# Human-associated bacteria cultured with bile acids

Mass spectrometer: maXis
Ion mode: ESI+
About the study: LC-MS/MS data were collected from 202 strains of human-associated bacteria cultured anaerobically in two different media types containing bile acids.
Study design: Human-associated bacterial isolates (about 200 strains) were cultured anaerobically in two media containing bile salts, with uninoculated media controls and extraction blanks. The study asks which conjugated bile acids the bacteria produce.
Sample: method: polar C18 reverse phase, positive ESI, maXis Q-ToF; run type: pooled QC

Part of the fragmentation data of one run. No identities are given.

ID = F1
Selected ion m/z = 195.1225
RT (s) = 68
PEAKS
135.0442 100
107.0501 61
108.0515 16
82.9337 10
141.1422 10
124.0072 8
136.0524 8
153.0242 8
146.0442 7
84.9596 6
161.0120 6
163.1005 5
187.9241 4

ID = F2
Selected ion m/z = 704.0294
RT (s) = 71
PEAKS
644.0006 100
645.0220 26
602.0020 17
622.0107 13
84.0649 13
233.0166 9
641.9947 9
591.8839 8
376.0050 8
541.8900 7
530.7570 6
551.7614 6

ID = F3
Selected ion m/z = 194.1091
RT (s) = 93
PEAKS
135.0443 100
107.0492 35
136.0467 12
87.0063 9
116.9744 9
99.0030 9
95.0485 8
114.9183 8
120.0821 8
84.9587 8
111.0434 8
113.9657 8
116.0603 7
147.9584 7
192.1064 7
125.0012 6
152.9541 6
142.0150 6
121.0901 5
136.9267 5

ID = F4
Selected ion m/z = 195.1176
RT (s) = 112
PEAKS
135.0428 100
107.0486 56
136.0473 32
98.0600 14
134.9406 12
120.0785 10
128.9830 10
111.0794 9
134.8996 9
129.0307 8
152.9315 8
81.9458 7
108.0483 7
85.9450 5
152.9736 5

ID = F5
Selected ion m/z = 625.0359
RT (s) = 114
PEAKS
622.0283 100
623.0299 17
540.0045 13
477.9911 5
558.0179 4
475.9951 3
455.9904 3
393.9677 3
413.9763 2

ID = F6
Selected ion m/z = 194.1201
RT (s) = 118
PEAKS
135.0431 100
107.0489 59
82.9332 12
108.0482 11
142.9822 11
152.9030 11
168.9283 10
168.9506 9
98.0580 9
156.9556 9
84.9625 8
77.0387 7
136.0476 7
186.9376 7
174.0371 7
150.9106 7
118.9404 5
137.1322 5

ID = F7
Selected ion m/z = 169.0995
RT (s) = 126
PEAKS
84.9603 100
80.9440 13
105.9990 11
84.0832 11
104.9597 9
102.9770 8
98.0625 7
88.9515 6
116.9685 6
141.1030 6
128.0840 4
96.9339 4
127.8750 4

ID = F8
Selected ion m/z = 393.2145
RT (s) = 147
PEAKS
186.9250 100
273.9070 92
327.9951 92
222.9442 90
155.0000 86
288.9903 86
285.8790 82
308.0094 82
284.9478 73
271.9284 71
274.9172 63
110.0705 61
218.1546 61
101.0706 59
289.9061 53
250.9406 41
348.8544 41

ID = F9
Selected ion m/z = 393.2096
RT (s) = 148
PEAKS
393.2118 100
259.9261 11
269.7740 11
348.8584 10
317.9944 10
292.9402 9
328.9012 8
245.0653 8
291.1125 8
387.9157 8
157.1080 8
287.8647 7
75.0540 7
129.1032 7
139.0750 7
309.1510 7
329.8426 7
294.9064 6
313.0849 6
261.1252 5

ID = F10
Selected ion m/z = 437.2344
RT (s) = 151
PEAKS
437.2324 100
125.9906 13
283.2146 10
297.0686 10
186.9649 9
434.6545 9
182.0168 8
266.1368 8
132.9278 8
342.3537 8
264.0793 8
245.0658 8
318.9055 7
386.9711 7
418.9670 7
130.0496 7
269.9858 7
336.8914 7
425.2766 7
335.8652 7
204.8707 6
299.9140 6
341.9742 6
398.8419 6
129.1034 6
323.1364 6
283.0081 6
296.8829 6

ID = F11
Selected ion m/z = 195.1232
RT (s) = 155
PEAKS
135.0445 100
107.0488 33
136.0464 12
79.0544 9
170.0979 6
84.9588 5
143.0227 5
177.0540 5
147.0095 5
109.0523 4
120.0841 4
134.0290 4
138.9638 4
174.9824 4
110.9545 3

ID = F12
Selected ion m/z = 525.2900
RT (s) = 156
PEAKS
525.2953 100
282.8898 13
230.1494 11
492.3414 11
102.0519 11
410.2090 11
308.9677 10
348.8432 10
408.8787 10
447.8686 10
171.0247 10
341.8801 10
363.0084 9
83.0184 8
167.0954 8
166.9584 8
372.8407 8
187.1468 7
256.9036 7
339.8976 6
444.1538 6
409.2380 5

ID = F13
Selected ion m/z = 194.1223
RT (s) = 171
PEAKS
135.0443 100
107.0490 66
136.0449 20
120.0238 11
109.0543 11
134.9472 10
152.9484 9
155.0735 9
194.1228 9
168.9718 8
80.9947 8
82.0563 8
137.0092 7
96.9932 7
142.9732 7
169.0517 6
175.1091 6
98.9750 6
179.0789 5

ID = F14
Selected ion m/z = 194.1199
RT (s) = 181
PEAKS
135.0460 100
107.0488 96
123.0882 12
132.9610 8
122.0746 8
150.0181 7
117.0344 6
102.9695 6
152.0117 5
122.9973 4
135.0799 4
136.0458 4
150.1771 3

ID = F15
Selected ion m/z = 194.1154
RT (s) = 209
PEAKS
135.0436 100
107.0491 72
136.0505 12
194.1165 11
108.0552 10
77.0381 6
102.9766 6
98.9770 6
125.9648 5
174.9884 5
80.9912 5
186.9395 5
162.9592 5
146.0220 5
148.0379 5
134.9243 4
120.0798 4
164.8940 4
132.9708 3
143.1246 3

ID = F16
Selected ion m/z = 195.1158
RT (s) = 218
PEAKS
135.0437 100
107.0490 61
136.0465 19
91.0546 9
137.0257 6
141.0393 6
192.0192 6
129.9648 6
138.9523 5
93.0566 5
115.0052 5
152.9532 5
177.1036 5
84.9590 5
108.0526 5
108.9597 5
171.9787 5
85.9375 4
188.0196 4
86.9630 4
110.9791 4
116.9822 4
136.0951 4
95.0471 4
171.0380 3
140.9500 3
86.0725 2
125.0326 2

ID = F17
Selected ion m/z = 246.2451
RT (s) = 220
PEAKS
246.2434 100
88.0756 19
102.0907 16
228.2346 12
229.2314 11
211.9536 10
145.0668 10
111.0448 10
189.0060 9
103.1008 9
189.0737 9
109.0409 9
131.0753 8
113.0268 8
150.9713 8
84.9606 8
158.9255 7
202.2137 7
148.8985 7
168.0773 7
120.0781 6
226.1985 6
176.9355 6
194.9044 5

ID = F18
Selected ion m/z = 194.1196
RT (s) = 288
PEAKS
135.0446 100
107.0488 32
136.0496 13
92.0560 8
97.0607 7
141.9605 7
91.0544 6
110.0058 6
82.9318 6
176.8935 4
136.8190 4

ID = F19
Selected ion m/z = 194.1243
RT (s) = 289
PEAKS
135.0444 100
107.0494 58
79.0594 10
135.0931 8
122.9451 8
105.0454 8
91.0528 6
101.9627 6
136.0918 5
137.0836 5
78.9834 4
107.0846 4
162.0755 4

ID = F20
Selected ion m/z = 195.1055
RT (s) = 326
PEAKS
135.0439 100
107.0503 65
121.0268 18
95.0484 17
108.0527 10
149.0591 10
129.0212 7
140.0397 7
85.9472 6
134.9411 6
137.0479 6
91.0550 5
135.0971 5
98.9744 4

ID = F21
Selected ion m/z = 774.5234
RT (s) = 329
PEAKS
437.1913 100
438.1998 34
576.8088 14
439.2023 12
193.0515 9
532.2299 9
152.0703 9
226.9546 8
560.8289 8
90.9766 8
306.8649 8
366.8941 8
222.9260 8
155.0902 7
158.9603 7
464.8395 7
506.8486 7
549.2695 7
460.8773 7
460.8354 6
348.9425 6
435.9301 6
488.7900 6
500.8344 6
502.8545 6
508.9964 6
530.7758 6
194.9364 6

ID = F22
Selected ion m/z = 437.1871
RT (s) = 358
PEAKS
437.1903 100
128.9534 15
164.9303 14
227.2138 13
322.1533 11
107.0852 10
380.1439 10
159.0899 9
84.0466 8
314.9348 8
163.0735 8
166.9356 8
374.3154 7
376.8974 7
212.9136 7
251.1630 7
289.0079 7
294.1612 7
435.3050 7
137.9985 7
304.1197 7
373.1580 7
80.9479 7
166.9118 6
349.0287 6
120.0822 5
275.0854 5

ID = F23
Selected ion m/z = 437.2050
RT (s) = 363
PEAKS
184.8920 100
376.2947 87
413.0742 87
357.1636 71
388.2350 70
97.0487 67
135.1159 67
372.9685 65
161.0992 59
135.0761 52
322.0679 52
158.9763 43
178.9866 43
204.9128 37
256.8531 32

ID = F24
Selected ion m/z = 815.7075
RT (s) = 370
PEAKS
184.0741 100
185.0758 13
336.9225 10
200.9512 10
226.9529 10
86.0972 9
472.8924 9
414.8876 8
404.9177 5
350.9142 5
360.8820 5
540.8917 5
373.9451 5
452.9801 5
458.1715 5
125.0022 5
779.1389 5
755.0899 4
485.8637 4
583.8763 4
446.8882 4
592.8138 4
361.3300 4
319.2027 4
392.9258 4
688.7569 4
797.6930 4
158.9683 4

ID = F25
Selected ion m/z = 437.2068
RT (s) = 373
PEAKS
128.9544 100
174.9507 56
158.9617 53
266.2603 40
252.8724 39
132.9859 38
231.0938 33
198.9588 30
236.9208 30
188.0193 29
184.8873 28

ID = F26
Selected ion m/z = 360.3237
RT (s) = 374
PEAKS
358.3717 100
90.9767 58
106.0871 35
158.9679 14
340.3630 14
190.1196 9
226.9504 9
109.0126 8
300.1172 8
318.9995 7
189.0987 5

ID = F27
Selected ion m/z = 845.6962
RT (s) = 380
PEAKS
184.0730 100
226.9512 14
200.9523 12
310.9216 8
158.9621 8
216.9330 6
280.9259 6
204.0878 6
323.1534 5
661.6045 5
360.3295 5
666.8804 5
128.9506 5
412.8796 5
378.8944 4
842.4534 4
190.9405 4
378.0235 4
496.3437 4
497.1580 4
662.6327 4
352.8917 4
436.8932 4
86.0980 4
252.2666 4
584.8608 4
177.0120 4
710.2501 4

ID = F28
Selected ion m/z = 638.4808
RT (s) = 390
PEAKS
301.1425 100
226.9554 28
635.4396 27
158.9691 18
310.8295 15
636.4412 15
200.9517 12
319.1524 11
226.8768 11
195.0916 10
303.1912 10
311.2965 10
269.2172 9
635.4000 9
264.9286 9
378.8401 8
493.3419 8
368.9865 8
636.3658 8
622.5236 8
234.9251 8
368.8847 8
575.2291 7
354.8711 7
361.3265 7
335.1836 7
270.1876 6
305.2537 5

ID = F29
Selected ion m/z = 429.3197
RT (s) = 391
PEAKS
429.3203 100
90.9769 95
158.9657 45
226.9536 31
371.2741 12
427.3027 8
275.1540 7
330.2048 6
427.2410 6
128.9516 5
183.0530 5

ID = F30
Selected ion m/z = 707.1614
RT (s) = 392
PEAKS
184.0734 100
707.1662 82
158.9653 25
200.9541 20
608.8784 10
703.7917 10
370.8814 10
181.0798 8
309.1677 8
226.9468 8
409.2231 8
373.0956 8
565.5516 8
185.0761 8
242.9331 8
514.8829 8
529.2156 8
361.3363 7
472.9035 7
605.5473 7
357.0706 7
378.9095 7
659.0754 7
91.0585 7
124.9979 7
612.1370 7
90.9771 6
243.9294 6

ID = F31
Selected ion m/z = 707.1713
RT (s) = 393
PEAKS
184.0733 100
707.1696 66
200.9553 21
226.9495 11
524.7267 10
90.9748 10
431.8416 10
565.5374 9
227.9530 9
155.1829 8
185.0570 8
185.0871 8
186.0806 7
504.8609 6
337.9369 6
343.2196 6
298.9547 6
368.8797 6
86.0952 6
449.1796 6
310.9254 5
229.9864 5
460.8265 5
366.3483 5
644.0049 5
174.9482 5
363.0012 5
412.9206 5

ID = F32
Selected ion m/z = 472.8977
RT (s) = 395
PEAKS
200.9514 100
283.2571 25
471.3936 19
315.1785 18
452.2950 18
256.2332 18
332.1556 16
291.2360 15
387.2350 14
123.0384 14
245.0805 13
345.2355 13
466.6824 11
263.1649 11
453.2032 11
439.2850 10
179.0693 9
270.9837 9
471.1405 9
252.9877 9
471.3231 9
132.9848 8

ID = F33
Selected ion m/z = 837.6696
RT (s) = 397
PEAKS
654.6176 100
226.9497 83
184.0739 82
655.6165 55
778.6192 51
430.9112 37
780.5903 34
362.9265 29
781.5779 24
656.5922 20
657.5989 15
86.0986 15
776.6030 14
296.8781 13
695.4594 13
590.6163 13
431.8974 13
140.9715 12
780.8940 12
208.0972 12
158.9662 12
591.3267 12
601.1072 12
790.9977 12
362.8617 11
200.9515 11
431.6567 10
174.9465 10

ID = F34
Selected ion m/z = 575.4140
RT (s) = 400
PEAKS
575.4164 100
200.9543 13
299.2773 7
152.0781 6
573.3486 6
274.1158 6
442.9024 6
158.9606 6
184.8950 6
322.1937 5
167.9964 5
235.0539 5
238.1935 5
447.3311 5
84.0781 5
253.2675 4
95.0864 4
246.8861 4
573.3918 4
187.9453 4
128.9525 4
189.1119 4
349.2703 4
524.8184 4
507.4291 4
359.0933 3
174.9519 3
303.1181 3

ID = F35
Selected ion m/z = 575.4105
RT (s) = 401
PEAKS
575.4130 100
200.9503 13
437.1869 10
320.8624 8
291.1591 6
127.0618 6
177.0850 6
226.9503 5
236.1583 5
244.7415 5
346.7832 5
90.9751 5
186.8896 5
205.0788 5
242.8528 5
244.8432 5
173.0196 4
573.3967 4
264.2754 4
271.9635 4
429.2536 4
256.0640 4
322.8562 4
373.1627 4
262.8666 4
534.8378 4
335.1658 4
449.2348 4

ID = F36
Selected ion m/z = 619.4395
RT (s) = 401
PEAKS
540.0028 100
619.4367 82
558.0148 46
475.9914 38
351.9579 28
455.9879 27
393.9756 18
477.9944 18
540.9913 17
457.9715 15
331.9584 14
395.9620 13
415.9593 13
309.9557 13
206.9674 12
292.9215 12
373.9572 12
311.9453 11
182.9682 11
391.9687 10
413.9823 10
245.9397 10
268.9367 10
330.0159 9
254.9229 9
291.9460 9
352.9667 9
537.5239 9

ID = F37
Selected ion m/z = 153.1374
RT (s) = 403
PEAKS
153.1387 100
96.0782 15
109.0765 12
111.0911 11
97.0860 8
109.0380 7
125.1080 6
123.0918 5

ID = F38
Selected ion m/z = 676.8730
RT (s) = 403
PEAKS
200.9523 100
336.9272 23
90.9770 12
268.9378 10
338.3406 9
109.1039 8
226.9505 8
290.8720 8
83.0844 8
269.9446 8
603.2623 7
242.9420 6
135.0053 6
275.1360 6
598.1005 6
358.8120 6
184.8876 6
273.2529 6
346.7776 6
164.9875 5
475.3214 5
320.8642 5
465.3152 5
589.0047 5
674.5838 5
158.9639 5
254.2447 5
321.8643 5

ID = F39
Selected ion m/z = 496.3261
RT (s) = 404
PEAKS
226.9517 100
158.9653 67
90.9751 47
496.3298 21
154.9673 10
123.0420 10
159.9783 10
381.2597 10
123.1199 8
234.1530 8
399.7956 8
190.1174 7
306.0593 7
360.3211 7
243.2499 7
437.1858 7
294.8646 7
189.1243 6
344.7962 6
493.2279 6
372.2407 5
265.1409 5
480.4290 5
361.2274 5
429.2528 5
494.5388 4
312.8316 4
366.0240 4

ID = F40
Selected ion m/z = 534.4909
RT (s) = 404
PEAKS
531.3872 100
532.3889 37
256.2643 16
257.2607 15
90.9802 14
184.8863 13
129.9554 8
128.9446 8
282.2815 8
263.8984 7
301.1426 7
228.2317 7
190.9252 7
333.1985 6
369.1464 6
532.2881 6
247.0916 6
293.1336 6
299.0649 6
368.9002 6
323.0918 5
289.1346 5
532.4749 5
213.1052 4
221.1043 3

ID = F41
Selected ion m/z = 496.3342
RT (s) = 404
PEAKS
226.9517 100
90.9766 82
158.9653 67
226.8737 20
294.8654 12
493.3553 11
361.9111 10
186.1567 8
359.2103 8
362.8500 7
157.0826 7
140.9536 7
184.8858 6
307.2363 6
195.0906 6
156.1071 5
284.8148 5
312.3007 5
493.2240 5
212.2367 4
243.8441 4
244.9646 4
291.8991 4
256.2550 3
360.2248 3

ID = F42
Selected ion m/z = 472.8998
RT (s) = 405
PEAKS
200.9526 100
90.9763 33
471.3253 20
121.1020 18
252.8732 17
240.9371 16
224.8782 16
89.0805 15
337.9338 14
284.2508 14
213.0564 13
151.0764 11
270.9616 10
288.1581 10
263.0938 10
470.2917 10
470.3464 10

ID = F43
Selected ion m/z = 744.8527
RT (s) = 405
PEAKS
200.9527 100
336.9309 64
404.9168 23
226.9533 19
184.0724 19
538.5374 17
499.1753 12
157.1017 11
336.8539 11
358.8387 11
90.9794 10
144.9325 10
338.9853 10
148.9540 10
337.9514 10
317.1072 9
346.7801 9
498.8362 9
442.8049 9
158.9632 9
334.8616 9
604.5419 9
337.0608 8
338.8485 8
326.9138 8
344.9706 8
499.0133 8
682.4726 8

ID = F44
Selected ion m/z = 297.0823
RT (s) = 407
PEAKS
90.9778 100
184.8909 49
265.0139 43
283.0315 37
158.9657 29
281.0500 15
111.0444 14
284.0359 12
227.0369 11
282.0521 11
225.0473 9
285.0244 8
266.0202 8
162.9082 7
267.0289 7
248.9869 6
209.0765 5
266.9981 4

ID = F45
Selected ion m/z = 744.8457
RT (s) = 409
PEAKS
200.9515 100
336.9258 26
226.9529 21
472.9032 18
404.9122 16
184.0749 12
264.9373 8
185.0774 8
604.5267 7
264.2604 7
428.8529 7
106.9504 6
274.0401 6
544.9969 6
489.3656 6
605.5436 6
563.7734 6
158.9700 6
207.1032 6
436.9300 6
404.8323 6
515.3741 5
742.4945 5
446.7379 5
128.9528 5
473.3111 5
677.4603 4
320.8575 4

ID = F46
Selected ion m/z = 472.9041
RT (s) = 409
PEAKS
200.9535 100
90.9770 16
226.8801 11
165.1384 9
132.9885 8
337.9374 8
173.0835 7
470.3474 7
471.2382 7
453.2498 6
336.9247 5
429.3274 5
462.9227 5

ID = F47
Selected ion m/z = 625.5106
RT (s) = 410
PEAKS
622.0286 100
623.0326 28
540.0065 22
478.0025 11
541.0073 7
475.9882 5
457.9801 5
393.9632 5
158.9630 5
415.9704 4
558.0048 3
200.9523 3
414.9648 3
382.3298 3
311.2956 3
342.2513 3
623.6361 3
90.9787 3
226.1796 3
288.1549 3
558.0418 2
128.9535 2
622.6107 2
226.9530 2
621.9398 2
284.8416 2
413.9778 2
337.0000 2

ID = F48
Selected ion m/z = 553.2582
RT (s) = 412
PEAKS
553.2556 100
550.6392 15
158.9613 12
200.9513 11
551.6415 11
419.1869 9
291.2301 8
282.1504 8
90.9789 8
216.9234 7
549.8240 7
322.3061 6
93.0700 6
255.0274 6
431.2769 6
550.8164 6
551.3159 6
490.9886 5
273.2592 5
224.1660 5
415.2729 5
183.0633 5
253.1447 5
284.3293 5
226.9560 4
420.1928 4
544.1576 4
309.3034 4

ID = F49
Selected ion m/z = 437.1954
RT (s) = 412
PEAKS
437.1927 100
184.8882 28
252.8766 12
206.1462 7
95.0878 7
377.1952 5
161.1406 5
186.9146 5
267.1189 5
299.1250 4
185.8884 4
237.1029 4
435.3269 4
153.0215 4
350.9835 4
135.1158 4
376.2754 4
435.2353 3
369.2733 3
163.1471 3
210.1878 3
335.2212 3

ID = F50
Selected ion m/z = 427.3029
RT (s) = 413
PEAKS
427.3036 100
90.9766 63
158.9635 53
226.9531 38
357.1395 10
109.1015 9
93.0720 6
189.0195 6
82.0716 5
184.1681 5
210.1849 5
248.1660 5
184.8867 5
237.1111 5
409.2866 5
255.0621 4
160.1149 4
352.1801 4
351.1739 4
387.1744 4
342.3106 3
425.3180 3
178.1215 3
381.3113 3
424.4716 3

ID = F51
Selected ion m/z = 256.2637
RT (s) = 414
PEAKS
102.0891 100
135.0961 98
88.0791 94
172.1751 92
107.0721 75
254.0976 71
147.0916 66
214.2198 65
123.0439 62
176.1172 62
85.0648 58
199.0946 58
198.0927 57
124.0862 54
116.1048 51
197.0808 49
254.1912 48
199.1148 45
217.1507 31
